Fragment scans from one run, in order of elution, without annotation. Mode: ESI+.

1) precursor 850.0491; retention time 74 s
- 205.0960,5
- 248.1649,4
- 286.1129,4
- 415.9785,4
- 484.9429,4
- 519.1940,5
- 568.0436,5
- 573.9858,6
- 621.4764,4
- 679.0281,4
- 693.9926,5
- 712.6577,4
- 800.8300,5
- 807.9992,100
- 809.0066,16
- 850.0410,17

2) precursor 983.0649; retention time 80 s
- 301.0636,5
- 350.0559,12
- 524.9072,6
- 536.9370,7
- 553.9717,6
- 560.2256,8
- 625.5360,6
- 750.2723,8
- 762.2897,7
- 781.4155,13
- 788.5402,6
- 810.0589,9
- 922.0091,100
- 922.1363,8
- 923.0197,10
- 923.1194,8
- 924.0137,15

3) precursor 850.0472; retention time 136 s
- 188.0732,4
- 269.1334,8
- 301.0716,5
- 381.9630,4
- 427.8899,5
- 538.7699,4
- 553.7855,4
- 594.2322,5
- 608.7579,4
- 618.9048,5
- 628.6763,4
- 668.8801,4
- 731.1596,6
- 807.6035,4
- 808.0037,100
- 809.0078,18
- 810.0071,11

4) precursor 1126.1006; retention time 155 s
- 147.0669,6
- 159.0923,7
- 164.9226,6
- 188.0685,100
- 188.0971,9
- 205.0957,90
- 207.0699,7
- 243.0516,6
- 332.1162,5
- 452.2415,6
- 496.4655,8
- 536.2477,6
- 571.2448,5
- 698.8641,6
- 717.4468,9
- 770.1307,5
- 772.4366,5
- 789.6398,5
- 795.1287,6
- 909.9205,5
- 913.1483,7
- 922.0078,48
- 922.9805,8
- 923.7076,6
- 932.4545,11
- 1093.8184,5

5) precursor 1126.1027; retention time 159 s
- 140.0484,3
- 188.0712,56
- 189.0722,6
- 190.2461,3
- 205.0960,100
- 205.1319,4
- 206.0999,7
- 207.0983,3
- 244.0632,3
- 397.1656,3
- 411.1789,3
- 468.2174,4
- 489.2023,3
- 525.2610,3
- 546.3121,3
- 577.2975,3
- 589.6655,3
- 623.0608,3
- 749.6560,3
- 779.8448,3
- 833.8571,3
- 855.1640,3
- 865.3461,4
- 886.7808,3
- 922.0131,37
- 923.0116,8
- 995.5337,4
- 1111.6158,3

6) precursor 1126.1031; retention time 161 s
- 118.0658,5
- 146.0578,4
- 188.0701,89
- 189.0684,9
- 197.0977,5
- 205.0967,100
- 206.0734,3
- 206.0992,7
- 341.1228,4
- 443.2397,3
- 446.2511,4
- 461.2392,3
- 519.2311,3
- 555.2314,4
- 590.2007,4
- 596.1862,4
- 667.1288,4
- 686.4849,3
- 693.3177,3
- 699.1688,4
- 714.3522,3
- 733.7048,4
- 817.6878,4
- 905.2331,4
- 922.0154,31
- 923.0031,11
- 1115.3711,5
- 1124.4922,3

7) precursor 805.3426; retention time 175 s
- 129.1019,35
- 169.1316,10
- 198.1264,10
- 212.1397,11
- 213.0858,10
- 226.1282,16
- 235.1139,10
- 244.1286,37
- 253.1309,20
- 344.1239,14
- 355.1539,14
- 369.1540,11
- 373.1745,10
- 374.2129,11
- 415.2546,20
- 433.1712,43
- 439.1696,11
- 457.1863,11
- 464.7281,12
- 486.2792,10
- 553.2952,9
- 559.2910,18
- 561.2906,11
- 568.8135,11
- 668.2804,28
- 796.4548,10
- 803.3672,20
- 805.3403,100

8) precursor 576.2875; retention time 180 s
- 110.0712,15
- 129.1045,16
- 132.1031,8
- 189.0853,7
- 215.1417,9
- 217.0817,9
- 229.1526,26
- 230.1551,11
- 243.1298,9
- 245.0740,8
- 246.1207,7
- 271.1792,7
- 314.1747,9
- 316.1105,12
- 320.1698,22
- 321.1705,11
- 331.2004,8
- 344.1523,7
- 348.1664,38
- 349.1730,8
- 357.1790,7
- 430.1985,8
- 521.2222,7
- 558.3058,7
- 573.2974,8
- 573.3349,12
- 574.3090,9
- 576.2861,100

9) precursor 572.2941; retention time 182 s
- 110.0699,5
- 136.0764,5
- 159.0761,5
- 166.0874,5
- 185.1654,5
- 229.1533,100
- 230.1548,16
- 245.0759,14
- 277.1153,5
- 310.1741,5
- 328.1809,4
- 328.2206,5
- 329.1498,6
- 339.1724,5
- 344.1369,7
- 344.1773,7
- 345.1422,7
- 357.2159,5
- 364.1527,4
- 371.1339,5
- 372.1785,5
- 416.1991,6
- 437.2115,5
- 456.2024,5
- 456.2536,5
- 464.7204,6
- 570.3173,5
- 572.3005,10

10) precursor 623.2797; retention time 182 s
- 129.1032,18
- 136.0736,18
- 166.0840,17
- 167.0802,14
- 172.0708,23
- 183.1091,14
- 187.1106,13
- 201.1260,24
- 203.1032,100
- 204.1035,23
- 226.1175,32
- 229.1204,16
- 230.1164,15
- 231.0970,30
- 235.1129,21
- 244.0890,27
- 272.1142,13
- 283.1056,16
- 297.1530,16
- 301.1161,14
- 340.2013,19
- 350.1828,13
- 389.1391,13
- 419.2444,14
- 437.2473,23
- 441.1815,14
- 465.2189,15
- 620.3250,13

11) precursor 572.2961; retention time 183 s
- 129.0996,8
- 132.1032,7
- 155.0821,8
- 171.0736,9
- 187.0737,6
- 187.1044,8
- 203.0998,11
- 215.1369,22
- 217.1202,8
- 226.1151,10
- 229.1547,100
- 230.1148,9
- 230.1560,19
- 231.0977,16
- 245.0764,13
- 300.1658,7
- 314.1755,7
- 326.1291,7
- 329.1842,7
- 337.6883,7
- 344.1483,12
- 405.1749,9
- 416.1971,14
- 442.2264,8
- 456.2070,10
- 465.2209,12
- 527.2238,10
- 570.3243,8

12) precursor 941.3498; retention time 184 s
- 129.0987,6
- 229.1188,6
- 240.0690,6
- 273.1520,12
- 294.1469,13
- 411.1319,8
- 435.1822,6
- 446.1471,6
- 460.1649,8
- 492.2030,6
- 501.1765,7
- 555.2472,6
- 565.8012,6
- 630.2006,16
- 648.2172,24
- 649.2225,10
- 666.2775,9
- 669.2741,8
- 758.2653,12
- 776.2673,17
- 777.2773,6
- 786.1626,5
- 811.7811,5
- 923.3909,5
- 938.4617,8
- 939.4105,6
- 939.4656,5
- 941.3405,100

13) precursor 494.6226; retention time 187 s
- 84.0429,19
- 86.0955,26
- 101.0690,31
- 110.0688,23
- 119.0825,22
- 120.0813,21
- 129.1041,66
- 132.0990,21
- 136.0745,54
- 156.0794,19
- 159.0898,22
- 175.1166,21
- 202.0819,22
- 213.0868,26
- 223.1510,18
- 230.1139,70
- 230.1527,26
- 240.1380,29
- 243.1300,28
- 253.1160,19
- 263.1379,100
- 386.1783,41
- 399.2286,22
- 439.2595,25
- 456.2932,93
- 457.3022,26
- 471.2650,25
- 492.2833,20

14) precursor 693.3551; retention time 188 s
- 110.0711,14
- 129.1005,32
- 136.0739,14
- 157.1303,26
- 185.0923,19
- 189.0842,15
- 201.1210,20
- 215.1385,14
- 216.0949,13
- 240.1312,13
- 251.1100,15
- 251.1565,14
- 256.1292,15
- 268.1248,13
- 302.1111,16
- 339.1698,14
- 348.1289,17
- 355.1967,12
- 373.2057,60
- 374.2068,25
- 435.1877,100
- 436.1954,21
- 481.2084,13
- 497.2329,13
- 506.2210,13
- 541.2871,13
- 690.3462,22
- 691.3521,11

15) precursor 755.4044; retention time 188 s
- 200.1013,19
- 214.1199,31
- 230.1124,100
- 231.1143,17
- 243.1095,18
- 285.1525,16
- 297.1558,16
- 299.1774,11
- 302.1797,13
- 314.1508,22
- 325.1483,22
- 327.2006,37
- 342.1805,13
- 343.1959,63
- 344.1953,14
- 368.1869,14
- 385.2169,38
- 398.2395,38
- 413.2133,44
- 414.2220,12
- 438.2336,25
- 455.2662,11
- 498.3014,54
- 499.3093,17
- 509.2739,23
- 526.3004,73
- 527.2998,22
- 755.4033,48

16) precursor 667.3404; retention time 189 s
- 120.0805,5
- 129.1012,18
- 201.1247,9
- 211.1524,5
- 213.0870,9
- 215.1377,6
- 226.1195,9
- 227.0931,6
- 230.0759,5
- 230.1120,100
- 231.1158,14
- 240.1380,9
- 253.1315,8
- 258.1425,6
- 279.0915,10
- 297.1542,33
- 298.1554,12
- 322.1481,11
- 325.1504,31
- 326.1477,6
- 340.1596,12
- 343.1934,8
- 410.2373,5
- 421.2200,12
- 438.2333,6
- 439.2268,12
- 521.2620,6
- 665.3463,10

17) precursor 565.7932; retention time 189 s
- 120.0786,28
- 129.1033,35
- 132.1011,37
- 138.0618,25
- 201.1194,68
- 211.1199,26
- 212.1002,40
- 215.1394,51
- 216.0955,25
- 217.0782,59
- 229.1155,34
- 229.1511,45
- 239.1124,100
- 241.0817,33
- 245.1364,26
- 274.1132,37
- 302.1436,33
- 328.1445,36
- 330.1747,33
- 339.1711,29
- 386.1842,26
- 397.1838,33
- 427.2345,26
- 545.2592,45
- 549.2474,28
- 550.2695,27
- 562.3149,43
- 563.3282,28

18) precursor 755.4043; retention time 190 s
- 101.0732,11
- 110.0704,12
- 200.1049,17
- 214.1193,25
- 230.0789,16
- 230.1112,46
- 243.1272,14
- 244.1339,14
- 257.1231,16
- 313.1870,13
- 325.1527,16
- 327.1981,16
- 343.1969,49
- 350.1791,11
- 359.1175,16
- 378.1682,13
- 385.2161,19
- 396.1817,13
- 398.2356,30
- 413.2150,32
- 415.2531,12
- 438.2309,19
- 498.3020,28
- 499.3066,16
- 526.2984,100
- 527.3096,14
- 623.3540,11
- 755.4008,64

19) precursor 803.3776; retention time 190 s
- 185.0896,22
- 217.0799,17
- 242.1115,20
- 245.0759,16
- 298.1780,28
- 311.1385,18
- 355.1974,22
- 371.1202,17
- 415.2562,45
- 416.2523,27
- 424.2204,38
- 472.2769,42
- 473.2759,17
- 486.1841,32
- 555.2051,43
- 559.3088,36
- 560.3056,22
- 573.2128,22
- 640.2944,24
- 650.2781,26
- 651.2778,21
- 658.3000,22
- 668.2855,85
- 669.2927,40
- 686.2950,41
- 687.3049,28
- 786.3696,21
- 803.3798,100

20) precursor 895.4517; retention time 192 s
- 133.0640,7
- 187.1116,6
- 201.1199,6
- 203.1052,11
- 203.1441,6
- 215.1292,6
- 229.1514,11
- 230.1120,11
- 277.1194,8
- 345.1818,7
- 369.1791,9
- 413.2389,7
- 416.1717,7
- 425.7686,6
- 428.2609,7
- 482.2075,8
- 483.2141,7
- 483.2551,6
- 489.1950,6
- 655.3176,6
- 676.3426,12
- 693.3598,28
- 694.3586,11
- 699.2537,8
- 790.3971,10
- 791.9167,6
- 892.4283,13
- 895.4495,100

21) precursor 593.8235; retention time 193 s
- 129.1016,48
- 187.1427,19
- 201.1210,34
- 215.1368,20
- 229.1179,100
- 229.1535,30
- 230.1132,41
- 243.1369,45
- 247.1309,27
- 263.1349,22
- 276.1284,20
- 315.1347,22
- 345.1472,21
- 370.2416,24
- 397.7322,26
- 406.2364,32
- 462.2661,22
- 470.7579,38
- 526.2818,22
- 526.7786,23
- 535.2863,55
- 535.7879,42
- 536.2865,22
- 585.3270,22
- 591.3202,34
- 591.3580,32
- 592.3004,21
- 593.8242,80

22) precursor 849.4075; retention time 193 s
- 215.1393,3
- 229.1179,5
- 229.1542,5
- 247.1278,3
- 348.1659,23
- 349.1695,3
- 432.1830,3
- 440.2154,2
- 475.2321,3
- 502.2489,29
- 503.2537,8
- 504.2422,4
- 524.2748,3
- 560.2442,5
- 561.2535,4
- 587.2917,3
- 608.3256,3
- 613.3292,3
- 639.3127,5
- 661.2998,5
- 695.8617,3
- 718.3085,3
- 808.0007,17
- 808.9932,3
- 831.3978,6
- 846.4179,4
- 847.4219,6
- 849.4067,100

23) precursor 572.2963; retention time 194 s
- 110.0713,5
- 129.1024,11
- 183.1474,5
- 201.1213,6
- 203.1030,16
- 215.1356,9
- 217.0818,7
- 229.1540,100
- 230.1165,6
- 230.1573,20
- 231.0960,10
- 243.1324,9
- 245.0742,18
- 258.1407,5
- 313.1862,8
- 315.1606,5
- 328.2204,9
- 337.6873,7
- 344.1448,7
- 344.1813,5
- 416.1939,5
- 442.2256,16
- 456.2099,7
- 456.7109,5
- 464.7221,8
- 507.2621,5
- 543.2731,9
- 569.3012,5

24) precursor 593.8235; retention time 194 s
- 118.0855,28
- 129.1016,20
- 201.1197,16
- 203.1023,16
- 215.1381,16
- 229.1159,100
- 229.1463,19
- 230.1241,24
- 241.0792,18
- 243.1309,23
- 247.1269,18
- 270.1752,17
- 293.1147,20
- 384.2256,18
- 406.7381,27
- 407.2384,17
- 415.2426,23
- 466.7675,23
- 467.2665,20
- 470.7604,19
- 483.3283,31
- 518.2548,16
- 535.2873,44
- 576.3108,16
- 585.3044,16
- 585.8138,16
- 592.2960,17
- 593.8235,71

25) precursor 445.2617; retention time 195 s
- 86.0977,71
- 110.0689,28
- 120.0793,30
- 129.1010,57
- 132.1032,47
- 136.0747,35
- 173.1268,94
- 174.0870,47
- 184.0689,26
- 187.1070,42
- 187.1414,29
- 197.1260,38
- 201.0892,28
- 201.1220,86
- 202.0821,38
- 214.1161,24
- 215.1045,61
- 215.1360,33
- 228.1330,28
- 229.1166,48
- 229.1539,56
- 231.1687,38
- 243.1310,37
- 245.1853,29
- 247.1270,33
- 269.1587,100
- 287.1716,52
- 297.1552,48

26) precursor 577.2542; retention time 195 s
- 84.0430,36
- 102.0542,36
- 130.0630,23
- 136.0748,34
- 166.0839,43
- 185.1629,100
- 188.0675,23
- 202.0794,36
- 213.1585,25
- 215.1379,56
- 216.0970,37
- 217.0816,53
- 229.1180,35
- 229.1520,64
- 243.1347,38
- 276.1302,37
- 277.1144,90
- 315.1738,23
- 316.1125,32
- 345.1546,40
- 358.1664,27
- 373.1654,24
- 401.1981,23
- 421.6805,23
- 429.1940,29
- 430.2090,30
- 484.2227,29
- 575.3079,47

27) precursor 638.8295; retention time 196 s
- 185.0907,36
- 187.1094,49
- 215.1375,100
- 225.1232,41
- 229.1560,81
- 243.1336,56
- 325.1523,39
- 339.2013,66
- 342.2048,47
- 360.1272,62
- 374.1442,36
- 382.2077,97
- 400.2150,88
- 401.2158,48
- 414.2318,97
- 436.2407,44
- 464.2496,69
- 493.2057,45
- 526.2991,43
- 535.2797,53
- 617.8297,36
- 622.3099,38
- 635.3448,39
- 636.2809,68
- 636.3581,50
- 637.2910,62
- 637.3254,77
- 638.8266,87

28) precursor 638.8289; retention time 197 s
- 113.0698,43
- 129.1007,26
- 166.0850,37
- 215.1396,69
- 229.1220,37
- 229.1514,29
- 243.1362,37
- 263.1374,39
- 300.1822,32
- 360.1306,55
- 361.1426,31
- 362.2060,32
- 365.1822,28
- 382.2097,98
- 383.2065,36
- 414.2377,100
- 464.2401,29
- 481.2690,49
- 499.2953,51
- 526.2918,35
- 552.3115,43
- 630.3284,37
- 635.3099,28
- 636.2183,29
- 636.2825,50
- 636.3616,50
- 637.3166,33
- 638.8305,70

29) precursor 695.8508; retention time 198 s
- 155.0837,15
- 215.1369,36
- 244.0928,100
- 245.0965,15
- 323.2087,15
- 351.2011,22
- 357.1785,59
- 358.1732,16
- 437.1892,15
- 438.2304,14
- 471.2544,15
- 497.2327,16
- 514.2597,51
- 517.7708,14
- 564.2336,14
- 567.2778,21
- 574.3118,15
- 574.8037,17
- 596.3047,21
- 597.3019,15
- 613.3270,43
- 667.3340,15
- 674.3456,32
- 674.8479,26
- 684.3632,21
- 687.3308,23
- 693.3419,13
- 695.8513,94

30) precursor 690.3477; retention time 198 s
- 141.1019,6
- 150.0561,6
- 157.0949,6
- 157.1328,8
- 169.0978,6
- 185.0932,18
- 185.1286,17
- 186.1357,6
- 189.0858,7
- 190.0519,7
- 201.1238,7
- 215.1389,10
- 229.1550,6
- 233.0963,12
- 245.0724,5
- 251.1045,23
- 256.1281,6
- 256.1682,5
- 268.1280,22
- 286.1382,10
- 314.1748,5
- 399.1732,10
- 417.1759,11
- 435.1895,100
- 436.1899,22
- 437.1906,8
- 506.2268,21
- 690.3489,10

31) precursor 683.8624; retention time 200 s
- 129.1005,6
- 132.1009,7
- 166.0869,5
- 217.0896,5
- 226.1196,5
- 229.1544,20
- 274.0991,6
- 286.1713,7
- 314.1948,6
- 387.2216,5
- 393.1427,7
- 427.2518,6
- 464.2182,6
- 467.2585,11
- 470.2959,10
- 471.2397,5
- 472.2374,9
- 483.2188,6
- 522.1763,7
- 556.2441,5
- 566.3251,7
- 674.3730,12
- 674.8483,5
- 681.3458,9
- 681.3992,8
- 682.1219,6
- 682.3258,13
- 683.8608,100

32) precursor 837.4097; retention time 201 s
- 215.1388,10
- 229.1537,18
- 230.1139,7
- 233.1238,7
- 244.0876,6
- 301.1134,6
- 306.1479,8
- 357.1750,7
- 384.1545,6
- 386.2076,7
- 414.1861,6
- 441.1744,17
- 452.2076,7
- 458.1982,9
- 515.2413,8
- 516.2487,8
- 573.2883,13
- 580.2769,10
- 606.2491,9
- 623.2736,10
- 655.3189,10
- 794.4113,18
- 795.4115,12
- 820.3878,25
- 821.3915,12
- 822.3978,7
- 834.4518,8
- 837.4072,100

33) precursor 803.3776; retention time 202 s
- 242.1138,9
- 280.1648,10
- 298.1748,8
- 311.1338,23
- 337.1854,12
- 355.1969,14
- 371.1189,11
- 389.1269,10
- 415.2525,52
- 416.2544,14
- 424.2155,27
- 442.2291,14
- 472.2771,40
- 521.2335,8
- 555.2021,31
- 556.2081,9
- 559.3096,27
- 573.2154,26
- 640.2943,11
- 650.2758,20
- 658.3036,13
- 659.3038,10
- 668.2877,100
- 669.2906,32
- 686.2967,55
- 687.3036,24
- 785.3649,14
- 803.3783,83

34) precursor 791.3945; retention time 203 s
- 129.0999,11
- 173.0923,19
- 189.0753,9
- 215.1370,13
- 229.1541,37
- 230.1137,33
- 230.1568,11
- 243.1322,12
- 286.1763,26
- 302.1362,9
- 340.1574,10
- 345.1330,10
- 357.1755,9
- 357.2115,15
- 417.1779,23
- 435.1904,100
- 436.1930,36
- 437.1882,10
- 494.2766,13
- 506.2260,14
- 559.2371,15
- 560.2507,13
- 572.2948,9
- 675.3428,10
- 746.3334,10
- 788.3861,12
- 789.3607,14
- 791.3976,36

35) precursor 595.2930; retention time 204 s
- 187.1048,27
- 188.0674,43
- 201.1207,33
- 205.0941,23
- 211.1492,32
- 215.1362,64
- 229.1171,26
- 229.1500,84
- 235.1220,29
- 243.1328,42
- 263.1370,48
- 293.1113,27
- 316.1475,26
- 329.1460,30
- 332.1113,25
- 352.1971,71
- 397.2054,28
- 447.1482,27
- 468.2467,28
- 482.2858,26
- 486.2558,32
- 517.2994,24
- 523.5798,68
- 523.9089,55
- 592.2824,38
- 592.3235,35
- 593.2811,24
- 595.3012,100

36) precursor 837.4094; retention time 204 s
- 197.1308,9
- 215.1367,22
- 229.1220,9
- 323.1710,24
- 369.1826,11
- 384.1509,10
- 415.2117,10
- 441.1686,14
- 452.2098,13
- 474.2114,10
- 498.2238,12
- 515.2503,10
- 573.2852,15
- 574.3022,9
- 606.2518,14
- 623.2814,9
- 629.3242,10
- 637.2816,11
- 655.3057,15
- 656.3072,13
- 672.3248,17
- 673.3300,10
- 794.4094,37
- 795.4089,10
- 820.3998,14
- 821.3852,17
- 833.3940,9
- 837.4078,100

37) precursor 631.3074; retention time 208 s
- 129.1030,19
- 136.0739,15
- 186.1240,33
- 187.1075,9
- 215.1381,10
- 229.1220,9
- 229.1548,17
- 235.1448,9
- 263.1365,19
- 285.1927,9
- 329.1497,9
- 350.1750,23
- 351.1673,8
- 383.1884,9
- 389.1236,9
- 398.2704,10
- 421.2453,9
- 428.2505,9
- 449.2386,17
- 502.2093,12
- 512.3135,9
- 535.2723,11
- 548.7642,9
- 614.3069,9
- 628.8281,10
- 629.3483,32
- 629.6975,8
- 631.3053,100

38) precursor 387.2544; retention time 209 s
- 120.0794,67
- 129.1014,37
- 132.1027,26
- 136.0748,19
- 143.1162,22
- 159.0853,19
- 166.0878,19
- 167.0909,24
- 173.1330,16
- 185.1026,31
- 201.1242,43
- 205.0949,18
- 207.1531,20
- 227.1055,18
- 229.1554,18
- 242.1904,66
- 247.1816,31
- 253.1644,54
- 263.1382,100
- 268.1748,26
- 270.1913,43
- 271.1953,23
- 287.2184,46
- 290.7202,32
- 291.2173,28
- 304.7194,25
- 313.1926,21
- 353.2691,19

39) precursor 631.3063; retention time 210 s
- 129.1019,35
- 136.0749,96
- 186.1227,29
- 187.1072,48
- 215.1395,61
- 229.1522,43
- 235.1422,77
- 245.1851,26
- 258.1055,36
- 263.1392,49
- 300.1512,30
- 350.1734,100
- 351.1718,42
- 372.1770,30
- 389.1339,38
- 398.2736,39
- 421.2451,29
- 428.2440,26
- 444.2098,39
- 449.2346,56
- 450.2371,35
- 500.2330,30
- 501.2379,37
- 502.2124,49
- 615.3192,26
- 628.3519,39
- 629.3584,47
- 631.3115,97

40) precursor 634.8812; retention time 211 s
- 132.1007,13
- 136.0744,21
- 185.1619,15
- 186.1224,23
- 187.1051,26
- 201.1228,27
- 213.1606,16
- 215.1381,22
- 228.1363,12
- 229.1159,28
- 229.1517,40
- 242.1494,16
- 243.1005,12
- 267.1781,14
- 275.1015,12
- 285.1888,21
- 295.1639,18
- 342.2007,16
- 350.1722,13
- 357.1751,15
- 370.2831,15
- 398.2706,30
- 490.2277,17
- 502.2095,12
- 631.3564,12
- 632.3350,20
- 633.3403,20
- 634.8809,100

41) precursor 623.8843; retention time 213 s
- 129.1009,18
- 132.1031,19
- 156.0764,48
- 166.0867,22
- 201.1221,33
- 211.1419,19
- 215.1020,22
- 215.1350,39
- 229.1555,31
- 231.0975,19
- 232.1287,32
- 233.1625,24
- 244.0932,31
- 261.1555,42
- 262.1611,19
- 263.1354,29
- 280.1347,18
- 343.1612,24
- 358.1572,32
- 361.1708,30
- 390.1982,20
- 441.1975,18
- 459.2207,21
- 505.2279,22
- 621.3281,53
- 622.0228,47
- 622.3209,55
- 623.8846,100

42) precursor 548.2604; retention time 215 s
- 120.0811,22
- 129.1015,15
- 132.1014,23
- 136.0748,78
- 159.0893,26
- 173.0872,13
- 201.1217,100
- 215.1378,46
- 217.0811,14
- 229.1186,73
- 229.1530,24
- 231.1184,12
- 243.1360,18
- 245.1828,13
- 263.1353,14
- 281.1479,22
- 282.1436,17
- 286.1366,17
- 300.1565,17
- 302.0965,14
- 302.1335,39
- 316.1555,15
- 318.1653,26
- 358.1581,14
- 415.1792,13
- 415.2172,20
- 435.2623,18
- 546.3068,15

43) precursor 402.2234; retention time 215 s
- 86.0971,48
- 110.0722,36
- 116.0684,11
- 120.0791,33
- 129.1007,24
- 132.0988,13
- 136.0743,31
- 143.1199,30
- 159.0859,12
- 171.1121,17
- 173.1273,100
- 175.1091,18
- 187.1458,20
- 199.1804,27
- 201.1225,21
- 203.1083,13
- 215.1366,11
- 227.1736,16
- 229.1535,24
- 237.1335,35
- 253.0944,22
- 254.1593,35
- 255.1465,13
- 272.1618,22
- 288.1894,11
- 302.1646,13
- 349.1228,15
- 384.2005,11

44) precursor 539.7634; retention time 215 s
- 86.0974,49
- 120.0825,48
- 129.1005,26
- 136.0747,88
- 166.0878,42
- 169.0987,28
- 182.0807,44
- 188.0696,32
- 197.1292,48
- 201.1216,57
- 205.0980,32
- 215.1361,45
- 229.1542,25
- 231.1024,30
- 239.1001,45
- 243.1353,51
- 245.0725,25
- 249.1221,100
- 251.1012,44
- 263.1382,63
- 267.1311,68
- 277.1179,87
- 279.0996,49
- 279.1700,33
- 286.1362,26
- 286.1696,31
- 360.1577,32
- 378.1710,35

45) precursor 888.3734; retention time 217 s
- 136.0773,14
- 186.0883,16
- 201.1233,14
- 229.1545,26
- 243.1342,16
- 295.1678,15
- 314.2048,18
- 316.1814,15
- 343.1531,14
- 357.1757,21
- 415.2242,16
- 431.2473,19
- 456.2069,14
- 471.2467,15
- 509.2067,18
- 544.2460,15
- 552.3129,14
- 559.1799,30
- 577.1866,32
- 594.2174,15
- 729.2888,18
- 740.2499,23
- 740.3246,15
- 757.2743,69
- 870.3469,22
- 886.4340,30
- 886.5155,24
- 888.3794,100

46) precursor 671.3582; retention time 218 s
- 86.0975,13
- 110.0719,9
- 129.1039,9
- 141.1021,10
- 159.0923,9
- 185.0955,8
- 187.1407,11
- 199.1080,24
- 201.0866,8
- 201.1234,39
- 215.1392,13
- 217.0790,15
- 217.1550,16
- 227.1014,100
- 228.1020,9
- 229.1154,25
- 229.1547,31
- 245.0781,10
- 263.1377,14
- 277.1175,10
- 279.1642,9
- 282.1435,9
- 283.1373,9
- 326.1711,61
- 327.1810,11
- 443.2502,48
- 444.2531,14
- 554.2828,11

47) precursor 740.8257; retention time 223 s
- 120.0846,18
- 189.1247,49
- 197.1323,28
- 215.1374,26
- 229.1541,19
- 279.1354,22
- 290.1705,71
- 342.2004,27
- 413.2309,40
- 443.2469,24
- 473.2451,22
- 505.2609,39
- 526.2533,21
- 542.2960,22
- 555.3432,20
- 555.8580,31
- 556.3450,21
- 610.2210,18
- 618.3423,26
- 619.3597,24
- 630.7928,40
- 631.7885,23
- 649.2734,25
- 673.3481,21
- 732.3499,19
- 737.4116,92
- 738.3870,35
- 740.8251,100

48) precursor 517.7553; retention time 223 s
- 120.0815,36
- 127.0864,12
- 132.1007,16
- 136.0750,23
- 143.1185,20
- 159.0889,36
- 171.1112,15
- 183.1478,23
- 188.0697,100
- 189.0701,12
- 201.1227,17
- 205.0953,40
- 211.1438,17
- 215.1390,29
- 226.1185,11
- 229.1530,16
- 235.1171,17
- 258.1572,11
- 279.1693,14
- 286.1486,14
- 302.1109,12
- 318.1805,13
- 345.1668,23
- 386.1645,19
- 483.2214,11
- 492.2138,17
- 509.2441,17
- 515.3762,11

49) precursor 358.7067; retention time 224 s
- 86.0973,30
- 113.0715,12
- 115.0847,8
- 116.0689,13
- 120.0813,24
- 129.1035,10
- 136.0793,9
- 155.0840,13
- 171.0750,7
- 173.1277,100
- 185.1022,49
- 194.1255,8
- 195.1114,24
- 201.1222,14
- 216.1209,7
- 217.1278,7
- 237.1321,75
- 238.1357,12
- 244.1393,8
- 254.1595,62
- 255.1564,9
- 256.1599,10
- 259.1577,12
- 263.1339,27
- 272.1777,12
- 284.1211,14
- 287.1476,12
- 306.1645,7

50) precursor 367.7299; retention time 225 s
- 86.0974,21
- 110.0716,15
- 120.0808,10
- 129.1038,8
- 138.0685,9
- 143.1131,3
- 157.1321,32
- 162.1041,5
- 166.0607,12
- 167.0700,4
- 173.1294,7
- 175.1157,3
- 181.1069,9
- 185.1303,4
- 185.1638,4
- 207.1237,18
- 208.1239,3
- 209.1027,12
- 219.0899,3
- 235.1177,100
- 236.1209,8
- 243.1401,3
- 288.1479,3
- 304.1780,8
- 306.1564,27
- 307.1565,5
- 322.1873,6
- 350.1798,7

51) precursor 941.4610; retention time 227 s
- 183.1490,3
- 211.1412,9
- 293.1133,6
- 294.1146,3
- 298.1737,7
- 374.2043,11
- 383.2613,3
- 411.2579,9
- 412.2617,4
- 503.2473,18
- 504.2537,5
- 531.2059,16
- 532.2071,6
- 546.3290,4
- 556.3114,4
- 560.2702,5
- 574.3218,12
- 575.3237,4
- 685.3527,6
- 703.3640,13
- 704.3696,6
- 723.3393,3
- 741.3450,100
- 742.3516,40
- 743.3537,10
- 760.3840,3
- 761.3821,3
- 941.4594,64

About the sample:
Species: Homo sapiens
MS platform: maXis
Material: sputum
Clinical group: cystic fibrosis
Extract: ethyl acetate and methanol
Method: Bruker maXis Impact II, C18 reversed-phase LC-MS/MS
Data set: Longitudinal CF Sputum Samples
